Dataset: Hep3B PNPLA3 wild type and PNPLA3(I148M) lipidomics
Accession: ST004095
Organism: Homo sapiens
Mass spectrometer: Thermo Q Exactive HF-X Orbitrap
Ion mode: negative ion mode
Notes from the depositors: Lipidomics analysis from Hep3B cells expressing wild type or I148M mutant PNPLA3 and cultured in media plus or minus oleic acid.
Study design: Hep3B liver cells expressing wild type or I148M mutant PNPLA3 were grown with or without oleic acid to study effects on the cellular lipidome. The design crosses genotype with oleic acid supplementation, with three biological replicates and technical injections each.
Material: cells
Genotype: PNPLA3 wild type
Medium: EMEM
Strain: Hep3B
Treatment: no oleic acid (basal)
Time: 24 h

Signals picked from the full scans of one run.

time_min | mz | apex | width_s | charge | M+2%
23.38 | 383.3531 | 6.8e4 | 29 | - | -
23.38 | 249.0349 | 6.1e4 | 4 | - | -
23.40 | 696.6579 | 5.0e4 | 28 | - | -
23.40 | 465.4311 | 3.9e4 | 18 | - | -
23.41 | 609.5584 | 1.3e5 | 187 | - | -
23.41 | 723.6267 | 4.0e4 | 141 | - | -
23.43 | 235.9308 | 3.7e4 | 11 | - | -
23.44 | 412.3877 | 4.2e4 | 54 | - | -
23.50 | 571.4761 | 4.5e4 | 108 | - | -
23.52 | 841.6274 | 4.3e4 | 17 | - | -
23.54 | 248.8854 | 4.1e4 | 13 | - | -
23.58 | 744.5989 | 1.1e5 | 149 | - | -
23.58 | 249.0308 | 5.5e4 | 24 | - | -
23.61 | 795.5879 | 5.3e4 | 101 | - | -
23.61 | 248.9484 | 4.5e4 | 14 | - | -
23.66 | 747.6165 | 3.5e5 | 196 | - | -
23.66 | 582.5309 | 5.2e4 | 51 | - | -
23.66 | 764.6086 | 4.3e4 | 33 | - | -
23.70 | 711.6540 | 4.5e4 | 84 | - | -
23.81 | 727.6004 | 1.2e5 | 158 | - | -
23.81 | 569.4948 | 4.3e4 | 15 | - | -
23.84 | 649.5115 | 6.2e4 | 80 | - | -
23.84 | 1079.8579 | 4.4e4 | 101 | - | -
23.85 | 668.6269 | 5.4e4 | 48 | - | -
23.90 | 816.6074 | 4.4e4 | 37 | - | -
23.93 | 741.5692 | 4.1e4 | 36 | - | -
23.96 | 695.6552 | 8.1e4 | 152 | - | -
23.98 | 555.4989 | 3.6e5 | 186 | - | -
23.98 | 583.5309 | 2.5e5 | 187 | - | -
23.98 | 782.8319 | 3.8e4 | 50 | - | -
23.99 | 214.4089 | 7.2e4 | 42 | - | -
23.99 | 732.6249 | 7.1e4 | 34 | - | -
23.99 | 249.0338 | 5.7e4 | 40 | - | -
23.99 | 497.4395 | 4.0e4 | 146 | - | -
24.01 | 710.6498 | 1.4e5 | 178 | - | -
24.01 | 485.4198 | 1.1e5 | 159 | 1 | -
24.01 | 773.6419 | 6.4e4 | 81 | - | -
24.01 | 456.4140 | 3.7e4 | 27 | - | -
24.02 | 728.6031 | 6.5e4 | 74 | - | -
24.02 | 248.8891 | 6.2e4 | 10 | - | -
24.02 | 204.0410 | 4.6e4 | 28 | - | -
24.02 | 514.4547 | 4.6e4 | 13 | - | -
24.02 | 810.9097 | 4.3e4 | 54 | - | -
24.04 | 439.4155 | 2.7e5 | 216 | - | -
24.04 | 743.5955 | 2.0e5 | 174 | - | -
24.04 | 556.5020 | 1.5e5 | 157 | - | -
24.04 | 1029.8724 | 9.9e4 | 195 | - | -
24.04 | 1007.8973 | 5.7e4 | 93 | - | -
24.05 | 713.6203 | 1.8e5 | 151 | - | -
24.05 | 581.5279 | 1.2e5 | 186 | - | -
24.05 | 462.3226 | 6.9e4 | 145 | - | -
24.07 | 584.5338 | 1.3e5 | 157 | - | -
24.07 | 227.0922 | 6.3e4 | 30 | - | -
24.07 | 1013.8775 | 3.8e4 | 32 | - | -
24.08 | 612.5648 | 8.8e4 | 155 | - | -
24.08 | 597.5468 | 5.4e4 | 80 | - | -
24.08 | 1017.8371 | 5.4e4 | 155 | - | -
24.10 | 657.4746 | 7.8e4 | 126 | - | -
24.10 | 831.6476 | 3.8e4 | 33 | 1 | -
24.11 | 541.4641 | 6.0e4 | 125 | - | -
24.11 | 242.9944 | 3.9e4 | 27 | - | -
24.15 | 299.2591 | 3.9e4 | 14 | - | -
24.24 | 815.6043 | 1.8e5 | 98 | 1 | -
24.24 | 329.2332 | 4.4e4 | 127 | - | -
24.25 | 1027.8661 | 3.3e5 | 227 | - | -
24.25 | 770.5744 | 8.2e4 | 99 | - | -
24.25 | 593.4434 | 3.9e4 | 7 | - | -
24.25 | 1018.8406 | 3.9e4 | 86 | 1 | -
24.27 | 726.6450 | 3.0e5 | 195 | - | -
24.27 | 812.5853 | 6.2e4 | 90 | - | -
24.27 | 569.4948 | 3.9e4 | 14 | - | -
24.28 | 410.9514 | 4.3e4 | 49 | - | -
24.30 | 823.6235 | 4.0e4 | 56 | - | -
24.31 | 499.4355 | 3.3e5 | 186 | - | -
24.31 | 214.4054 | 7.9e4 | 19 | - | -
24.31 | 426.4035 | 7.6e4 | 124 | - | -
24.31 | 685.5884 | 6.0e4 | 43 | - | -
24.31 | 703.5907 | 5.6e4 | 55 | - | -
24.31 | 248.8859 | 4.8e4 | 14 | - | -
24.31 | 499.4180 | 4.4e4 | 43 | - | -
24.31 | 242.9944 | 4.0e4 | 17 | - | -
24.33 | 528.4701 | 2.0e5 | 157 | - | -
24.33 | 723.6860 | 5.7e4 | 62 | 1 | -
24.33 | 742.9224 | 4.4e4 | 69 | - | -
24.34 | 567.5366 | 4.4e4 | 16 | - | -
24.34 | 774.6444 | 3.8e4 | 56 | - | -
24.34 | 482.3358 | 3.7e4 | 17 | - | -
24.36 | 513.4518 | 1.2e5 | 181 | - | -
24.36 | 541.4846 | 9.8e4 | 122 | - | -
24.36 | 214.4087 | 7.0e4 | 10 | - | -
24.36 | 622.6224 | 4.0e4 | 41 | - | -
24.37 | 1011.8712 | 1.2e5 | 154 | - | -
24.37 | 667.6249 | 9.9e4 | 46 | - | -
24.37 | 249.0313 | 5.4e4 | 14 | - | -
24.39 | 500.4387 | 1.4e5 | 186 | - | -
24.39 | 639.5941 | 1.2e5 | 186 | - | -
24.39 | 369.3374 | 4.9e4 | 12 | - | -
24.39 | 471.3871 | 3.8e4 | 195 | - | -
24.39 | 599.5076 | 3.7e4 | 74 | - | -
24.40 | 715.6129 | 9.8e4 | 157 | - | -
24.40 | 473.2825 | 4.8e4 | 69 | - | -
24.43 | 736.5852 | 1.7e5 | 150 | - | -
24.43 | 659.4541 | 4.0e4 | 112 | - | -
24.45 | 677.5436 | 5.4e4 | 38 | - | -
24.45 | 621.4751 | 4.7e4 | 73 | - | -
24.46 | 1012.8745 | 7.8e4 | 35 | - | -
24.46 | 681.6149 | 5.4e4 | 6 | - | -
24.46 | 1080.8616 | 4.1e4 | 52 | - | -
24.46 | 699.6150 | 4.0e4 | 13 | - | -
24.46 | 782.6112 | 3.8e4 | 38 | - | -
24.48 | 737.5803 | 1.3e5 | 186 | - | -
24.48 | 315.2540 | 4.5e4 | 42 | - | -
24.51 | 721.5859 | 5.7e4 | 86 | - | -
24.51 | 688.9573 | 3.8e4 | 51 | - | -
24.52 | 248.8864 | 4.4e4 | 14 | - | -
24.54 | 793.6292 | 3.2e5 | 100 | - | -
24.54 | 1096.8568 | 9.5e4 | 97 | - | -
24.55 | 762.6009 | 2.6e5 | 153 | - | -
24.55 | 777.6340 | 1.2e5 | 99 | - | -
24.55 | 840.6215 | 5.9e4 | 40 | - | -
24.57 | 860.5904 | 2.2e5 | 99 | - | -
24.57 | 720.5900 | 7.6e4 | 58 | - | -
24.57 | 781.6078 | 6.0e4 | 68 | - | -
24.57 | 825.6324 | 4.7e4 | 42 | - | -
24.57 | 1044.8571 | 4.5e4 | 96 | - | -
24.63 | 244.9005 | 1.4e5 | 210 | - | -
24.63 | 569.4950 | 3.9e4 | 13 | - | -
24.64 | 1097.8594 | 5.0e4 | 80 | - | -
24.64 | 215.0046 | 3.7e4 | 31 | - | -
24.65 | 727.6481 | 9.5e4 | 162 | - | -
24.65 | 748.6189 | 8.5e4 | 157 | - | -
24.65 | 214.4055 | 7.2e4 | 39 | - | -
24.67 | 861.5924 | 9.0e4 | 40 | - | -
24.67 | 796.5909 | 4.1e4 | 33 | - | -
24.67 | 608.6071 | 4.0e4 | 41 | - | -
24.68 | 530.3099 | 3.9e4 | 95 | - | -
24.70 | 844.5954 | 1.4e5 | 98 | - | -
24.70 | 719.5866 | 1.4e5 | 154 | - | -
24.71 | 799.6096 | 1.3e5 | 100 | 1 | -
24.71 | 529.4727 | 4.9e4 | 4 | - | -
24.71 | 825.6326 | 4.6e4 | 18 | - | -
24.73 | 629.4431 | 5.5e4 | 74 | - | -
24.73 | 248.9450 | 5.2e4 | 23 | - | -
24.73 | 640.9120 | 3.8e4 | 20 | - | -
24.77 | 249.0344 | 4.4e4 | 37 | - | -
24.80 | 794.6326 | 1.8e5 | 99 | - | -
24.80 | 778.6375 | 6.5e4 | 45 | - | -
24.80 | 764.6079 | 4.5e4 | 57 | - | -
24.80 | 553.5020 | 4.0e4 | 179 | - | -
24.82 | 735.5818 | 3.2e5 | 186 | - | -
24.86 | 214.4089 | 6.1e4 | 16 | - | -
24.86 | 248.8894 | 4.4e4 | 40 | - | -
24.88 | 763.6044 | 1.3e5 | 151 | - | -
24.89 | 839.6185 | 8.7e4 | 38 | - | -
24.89 | 711.6536 | 5.8e4 | 6 | - | -
24.89 | 713.5376 | 4.8e4 | 80 | - | -
24.91 | 1028.8693 | 2.3e5 | 226 | - | -
24.91 | 811.5820 | 1.0e5 | 97 | - | -
24.91 | 738.5830 | 6.4e4 | 99 | - | -
24.91 | 1008.9009 | 4.3e4 | 39 | - | -
24.91 | 815.5628 | 3.9e4 | 99 | - | -
24.92 | 769.5703 | 1.3e5 | 99 | - | -
24.92 | 213.9105 | 4.8e4 | 20 | - | -
24.92 | 717.6114 | 4.2e4 | 129 | - | -
24.92 | 249.0302 | 4.0e4 | 13 | - | -
24.94 | 743.6331 | 4.9e4 | 72 | - | -
24.95 | 685.5057 | 5.8e4 | 44 | 1 | -
24.97 | 795.6347 | 4.6e4 | 5 | - | -
24.97 | 484.4453 | 3.9e4 | 10 | - | -
24.98 | 1095.8533 | 1.3e5 | 100 | - | -
24.98 | 300.9198 | 4.3e4 | 9 | - | -
25.00 | 843.5928 | 2.4e5 | 59 | - | -
25.00 | 845.5974 | 6.6e4 | 13 | - | -
25.00 | 229.9370 | 4.5e4 | 14 | - | -
25.00 | 1141.8429 | 3.8e4 | 40 | - | -
25.01 | 236.9299 | 3.1e5 | 7 | - | -
25.01 | 204.9399 | 2.4e5 | 5 | - | -
25.01 | 234.9291 | 1.9e5 | 6 | - | -
25.01 | 230.9313 | 1.8e5 | 5 | - | -
25.01 | 202.9391 | 1.5e5 | 6 | - | -
25.01 | 232.9301 | 1.3e5 | 30 | 1 | -
25.01 | 203.9406 | 8.2e4 | 5 | - | -
25.01 | 928.8345 | 5.7e4 | 5 | - | -
25.01 | 235.9307 | 5.5e4 | 9 | - | -
25.01 | 390.8710 | 4.8e4 | 18 | 1 | -
25.01 | 201.9403 | 4.5e4 | 6 | - | -
25.03 | 656.8852 | 3.4e5 | 4 | - | -
25.03 | 233.9302 | 2.4e5 | 7 | - | -
25.03 | 724.8728 | 2.2e5 | 4 | - | -
25.03 | 238.9318 | 1.7e5 | 7 | - | -
25.03 | 672.8595 | 1.6e5 | 5 | - | -
25.03 | 288.1398 | 1.2e5 | 10 | - | -
25.03 | 792.8607 | 1.2e5 | 4 | - | -
25.03 | 206.9420 | 1.0e5 | 5 | - | -
25.03 | 718.8548 | 8.6e4 | 5 | - | -
25.03 | 274.0878 | 6.2e4 | 8 | - | -
25.03 | 860.8485 | 5.7e4 | 4 | - | -
25.03 | 439.8883 | 5.5e4 | 7 | - | -
25.03 | 229.0899 | 4.4e4 | 13 | - | -
25.03 | 770.8662 | 4.3e4 | 4 | - | -
25.03 | 944.8092 | 3.8e4 | 4 | - | -
25.04 | 202.9284 | 3.6e5 | 9 | - | -
25.04 | 400.9091 | 3.4e5 | 4 | - | -
25.04 | 536.8842 | 3.2e5 | 5 | - | -
25.04 | 446.9054 | 3.1e5 | 5 | 1 | -
25.04 | 468.8965 | 2.8e5 | 4 | - | -
25.04 | 430.9281 | 2.3e5 | 5 | 1 | 9
25.04 | 514.8926 | 2.2e5 | 5 | 1 | -
25.04 | 604.8719 | 2.2e5 | 5 | - | -
25.04 | 582.8798 | 1.8e5 | 5 | - | -
25.04 | 498.9161 | 1.6e5 | 5 | - | -
25.04 | 367.9065 | 1.4e5 | 8 | 1 | -
25.04 | 566.9034 | 1.4e5 | 5 | 1 | 14
25.04 | 650.8673 | 1.2e5 | 5 | - | -
25.04 | 740.8472 | 1.1e5 | 5 | - | -
25.04 | 634.8913 | 7.9e4 | 5 | - | -
25.04 | 530.8670 | 7.9e4 | 5 | - | -
25.04 | 808.8345 | 7.7e4 | 5 | - | -
25.04 | 462.8796 | 7.6e4 | 5 | - | -
25.04 | 435.8938 | 6.8e4 | 8 | - | -
25.04 | 786.8424 | 6.2e4 | 5 | - | -
25.04 | 702.8788 | 6.1e4 | 5 | - | -
25.04 | 598.8544 | 6.0e4 | 5 | - | -
25.04 | 216.9807 | 5.9e4 | 8 | - | -
25.04 | 371.9008 | 5.8e4 | 5 | - | -
25.04 | 484.8707 | 5.3e4 | 4 | - | -
25.04 | 620.8463 | 5.1e4 | 5 | - | -
25.04 | 552.8579 | 5.1e4 | 4 | - | -
25.04 | 666.8423 | 5.1e4 | 5 | - | -
25.04 | 416.8829 | 4.8e4 | 4 | - | -
25.04 | 734.8308 | 4.3e4 | 4 | - | -
25.04 | 472.9164 | 4.3e4 | 5 | - | -
25.04 | 688.8341 | 4.2e4 | 5 | - | -
25.04 | 348.8958 | 4.0e4 | 4 | - | -
25.04 | 488.8918 | 3.8e4 | 5 | - | -
25.06 | 362.8755 | 1.0e5 | 6 | 1 | -
25.06 | 394.8918 | 8.1e4 | 5 | - | -
25.06 | 336.9414 | 7.7e4 | 5 | - | -
25.06 | 396.8909 | 7.0e4 | 5 | - | -
25.06 | 328.9035 | 7.0e4 | 5 | - | -
25.06 | 404.9294 | 6.7e4 | 5 | - | -
25.06 | 408.9337 | 5.7e4 | 5 | 1 | -
25.06 | 326.9046 | 5.6e4 | 5 | - | -
25.06 | 340.9460 | 5.1e4 | 5 | - | -
25.06 | 508.8759 | 5.0e4 | 31 | - | -
25.06 | 268.9543 | 5.0e4 | 5 | - | -
25.06 | 254.9168 | 4.9e4 | 4 | - | -
25.06 | 560.8857 | 4.8e4 | 6 | - | -
25.06 | 258.9172 | 4.5e4 | 5 | - | -
25.06 | 628.8732 | 4.2e4 | 5 | - | -
25.06 | 260.0358 | 4.0e4 | 15 | - | -
25.07 | 272.9592 | 1.4e5 | 6 | - | -
25.07 | 356.9241 | 1.1e5 | 6 | - | -
25.07 | 424.9113 | 8.5e4 | 6 | 1 | 19
25.07 | 260.9163 | 8.3e4 | 5 | - | -
25.07 | 492.8986 | 6.7e4 | 6 | 1 | -
25.07 | 273.9599 | 4.4e4 | 3 | - | -
25.07 | 274.9565 | 3.8e4 | 4 | - | -
25.07 | 476.9212 | 3.7e4 | 4 | - | -
25.09 | 288.9365 | 2.8e5 | 11 | 1 | 12
25.09 | 245.9834 | 4.2e4 | 18 | - | -
25.10 | 576.8628 | 4.1e4 | 9 | - | -
25.12 | 647.4662 | 4.6e4 | 18 | 1 | -
25.14 | 249.9779 | 3.5e5 | 5 | - | -
25.14 | 220.8771 | 3.0e5 | 7 | - | -
25.14 | 219.8783 | 2.8e5 | 7 | - | -
25.14 | 216.8793 | 2.6e5 | 7 | - | -
25.14 | 224.8799 | 2.0e5 | 7 | - | -
25.14 | 225.8970 | 1.9e5 | 5 | - | -
25.14 | 221.8784 | 1.7e5 | 13 | - | -
25.14 | 218.8776 | 1.5e5 | 13 | - | -
25.14 | 352.8537 | 1.0e5 | 3 | - | -
25.14 | 239.9492 | 6.3e4 | 3 | - | -
25.14 | 215.8681 | 5.8e4 | 3 | - | -
25.14 | 440.8887 | 5.8e4 | 30 | - | -
25.14 | 227.8941 | 5.5e4 | 3 | - | -
25.14 | 217.8653 | 5.0e4 | 3 | - | -
25.15 | 673.4814 | 4.8e4 | 23 | - | -
25.17 | 203.0597 | 2.2e5 | 18 | 1 | -
25.17 | 372.9015 | 1.2e5 | 18 | 1 | -
25.17 | 256.8739 | 5.1e4 | 10 | - | -
25.17 | 570.8466 | 4.9e4 | 22 | - | -
25.19 | 322.8867 | 7.8e4 | 16 | - | -
25.19 | 217.1121 | 6.7e4 | 17 | - | -
25.19 | 258.8716 | 4.5e4 | 7 | - | -
25.19 | 308.9068 | 3.7e4 | 13 | - | -
25.20 | 232.7636 | 2.2e5 | 12 | - | -
25.20 | 214.8790 | 1.0e5 | 11 | - | -
25.20 | 434.8718 | 8.6e4 | 14 | 1 | -
25.20 | 236.7587 | 5.9e4 | 8 | - | -
25.20 | 235.0847 | 4.0e4 | 17 | - | -
25.22 | 234.7612 | 1.4e5 | 11 | - | -
25.22 | 230.7660 | 1.1e5 | 7 | - | -
25.22 | 212.8948 | 5.8e4 | 9 | - | -
25.27 | 502.8595 | 6.0e4 | 19 | - | -
25.30 | 242.9943 | 6.7e4 | 84 | 2 | -
25.30 | 256.9550 | 6.3e4 | 26 | - | -
25.30 | 230.9556 | 5.0e4 | 23 | - | -
26.55 | 299.9190 | 4.3e4 | 5 | - | -
